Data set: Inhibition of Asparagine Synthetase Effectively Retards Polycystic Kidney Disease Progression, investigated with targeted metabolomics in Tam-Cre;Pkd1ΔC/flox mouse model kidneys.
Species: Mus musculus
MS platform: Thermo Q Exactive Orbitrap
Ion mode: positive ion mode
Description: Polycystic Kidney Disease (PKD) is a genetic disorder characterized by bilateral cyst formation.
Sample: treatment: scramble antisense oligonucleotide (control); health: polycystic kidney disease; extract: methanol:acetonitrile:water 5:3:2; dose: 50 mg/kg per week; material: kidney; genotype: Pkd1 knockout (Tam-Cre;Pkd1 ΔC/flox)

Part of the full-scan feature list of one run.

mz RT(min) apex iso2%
429.373 3.55 7.9e4 -
180.124 3.57 1.2e5 -
176.093 3.57 9.6e4 -
110.071 3.57 1.5e6 -
126.103 3.57 1.0e6 -
153.113 3.57 7.8e5 -
179.129 3.58 1.7e5 -
146.980 3.61 4.8e5 -
111.020 3.61 4.6e5 -
369.352 3.62 1.3e6 -
936.750 3.62 1.1e5 -
941.706 3.62 1.1e5 22
100.063 3.62 2.4e5 -
150.103 3.62 1.5e5 -
175.098 3.62 1.5e5 -
137.082 3.62 1.2e5 -
124.051 3.62 8.8e4 -
119.082 3.62 8.0e4 -
111.092 3.63 9.2e5 -
70.065 3.63 4.4e5 -
138.103 3.63 3.7e5 -
109.076 3.63 2.2e5 -
140.118 3.63 2.0e5 -
114.103 3.63 1.5e5 -
134.071 3.63 8.5e4 -
108.056 3.63 8.5e4 -
175.098 3.64 1.3e5 -
358.277 3.66 2.1e5 -
84.064 3.66 2.0e5 -
140.082 3.67 1.8e6 -
149.095 3.67 1.2e5 -
110.522 3.68 1.1e5 -
190.109 3.69 1.8e5 -
178.109 3.69 1.4e5 -
154.098 3.70 1.1e5 -
86.097 3.70 8.1e4 -
82.053 3.70 2.1e5 -
110.071 3.71 1.4e6 -
123.079 3.71 1.3e6 -
151.098 3.71 5.0e5 -
96.068 3.71 3.8e5 -
136.087 3.71 3.8e5 -
125.071 3.71 2.5e5 -
121.064 3.71 1.7e5 -
175.098 3.71 1.7e5 -
170.092 3.71 1.1e5 -
102.055 3.71 9.3e4 -
128.118 3.71 1.6e6 -
97.076 3.71 1.3e6 -
126.103 3.71 1.1e6 -
391.284 3.71 1.1e6 -
153.113 3.71 8.1e5 -
122.071 3.71 6.8e5 -
413.266 3.71 6.7e5 -
179.093 3.71 5.3e5 -
131.082 3.71 4.1e5 -
167.129 3.71 3.9e5 -
98.071 3.71 3.9e5 -
149.082 3.71 3.8e5 -
107.061 3.71 3.3e5 -
88.076 3.71 2.3e5 -
100.040 3.71 2.1e5 -
192.124 3.71 1.9e5 -
194.140 3.71 1.8e5 -
142.098 3.71 1.3e5 -
115.087 3.71 1.3e5 -
72.044 3.71 1.3e5 -
68.049 3.71 1.1e5 -
164.101 3.73 1.0e5 -
393.298 3.74 4.7e5 -
129.066 3.74 3.3e5 -
86.080 3.74 2.7e5 -
115.050 3.74 2.3e5 -
84.064 3.74 2.0e5 -
76.039 3.74 1.9e5 -
100.063 3.74 1.8e5 -
371.316 3.74 1.8e5 -
769.547 3.74 1.1e5 -
101.071 3.74 1.1e6 -
299.110 3.74 1.4e5 -
110.522 3.74 1.5e5 -
110.020 3.75 1.6e6 -
158.096 3.75 1.5e5 -
146.980 3.75 1.3e6 -
550.629 3.75 9.4e4 -
243.942 3.76 2.2e5 -
107.967 3.76 2.1e5 -
217.105 3.76 2.0e5 -
820.584 3.76 1.9e5 -
426.218 3.76 1.8e5 -
213.142 3.76 1.4e5 -
226.951 3.76 1.9e6 -
90.977 3.76 1.2e6 -
830.568 3.76 7.7e5 -
158.964 3.76 6.0e5 -
430.914 3.76 3.3e5 -
768.555 3.76 3.1e5 -
294.939 3.76 3.1e5 -
793.560 3.76 3.0e5 -
752.559 3.76 2.5e5 21
872.538 3.76 2.4e5 -
818.568 3.76 2.4e5 -
848.537 3.76 2.3e5 -
806.061 3.76 2.2e5 -
840.588 3.76 2.1e5 -
795.069 3.76 2.0e5 -
793.053 3.76 1.9e5 -
754.536 3.76 1.7e5 -
744.555 3.76 1.6e5 -
788.558 3.76 1.5e5 -
781.053 3.76 1.4e5 -
567.325 3.76 1.2e5 -
832.077 3.76 1.1e5 -
771.575 3.76 1.1e5 -
747.534 3.76 1.0e5 -
817.559 3.76 9.9e4 -
831.069 3.76 9.8e4 -
136.062 3.76 8.9e4 -
815.701 3.76 8.5e4 -
746.570 3.76 8.2e4 -
776.559 3.76 8.1e4 -
859.603 3.76 8.1e4 -
102.128 3.77 2.1e6 -
780.552 3.77 2.1e6 -
804.552 3.77 1.8e6 -
832.584 3.77 1.8e6 -
756.552 3.77 1.4e6 -
74.096 3.77 1.4e6 -
828.552 3.77 1.2e6 -
834.602 3.77 1.1e6 29
544.340 3.77 1.0e6 -
768.591 3.77 9.4e5 -
725.557 3.77 8.3e5 10
814.573 3.77 8.0e5 -
818.606 3.77 7.7e5 27
816.591 3.77 6.6e5 -
732.554 3.77 5.8e5 -
165.113 3.77 5.5e5 -
69.045 3.77 5.2e5 -
766.575 3.77 5.0e5 -
790.574 3.77 4.5e5 -
88.112 3.77 3.7e5 -
362.926 3.77 3.6e5 -
84.286 3.77 3.3e5 -
807.069 3.77 3.3e5 -
86.953 3.77 3.2e5 -
856.584 3.77 3.2e5 -
216.923 3.77 2.6e5 -
277.910 3.77 2.4e5 -
345.897 3.77 2.4e5 -
194.118 3.77 2.3e5 -
783.069 3.77 2.3e5 -
81.619 3.77 2.2e5 -
242.925 3.77 2.2e5 -
413.885 3.77 2.1e5 -
824.538 3.77 1.9e5 -
850.554 3.77 1.9e5 -
838.573 3.77 1.9e5 -
896.539 3.77 1.8e5 -
84.510 3.77 1.7e5 -
900.571 3.77 1.7e5 -
876.571 3.77 1.6e5 -
481.872 3.77 1.5e5 -
770.064 3.77 1.4e5 -
87.064 3.77 1.4e5 -
158.154 3.77 1.4e5 -
78.175 3.77 1.3e5 -
814.634 3.77 1.3e5 -
898.555 3.77 1.1e5 -
798.568 3.77 1.0e5 -
104.107 3.77 9.0e4 -
86.729 3.77 9.0e4 -
784.586 3.77 2.2e6 -
200.972 3.77 1.4e6 -
90.507 3.77 6.9e5 -
353.220 3.77 5.6e5 -
510.355 3.77 4.1e5 -
289.177 3.77 3.9e5 -
222.113 3.77 3.4e5 -
194.154 3.77 3.4e5 -
121.966 3.77 3.2e5 -
330.204 3.77 3.0e5 -
820.526 3.77 2.8e5 -
590.322 3.77 2.6e5 -
772.526 3.77 2.5e5 -
796.526 3.77 2.5e5 -
123.964 3.77 2.3e5 -
744.591 3.77 2.3e5 -
762.507 3.77 2.1e5 -
103.956 3.77 1.9e5 -
248.164 3.77 1.7e5 -
848.560 3.77 1.7e5 -
566.382 3.77 1.6e5 -
304.894 3.77 1.5e5 -
844.525 3.77 1.3e5 -
778.575 3.77 1.3e5 -
799.545 3.77 9.1e4 -
241.204 3.78 2.0e6 -
230.140 3.78 1.1e6 -
224.989 3.78 9.9e5 -
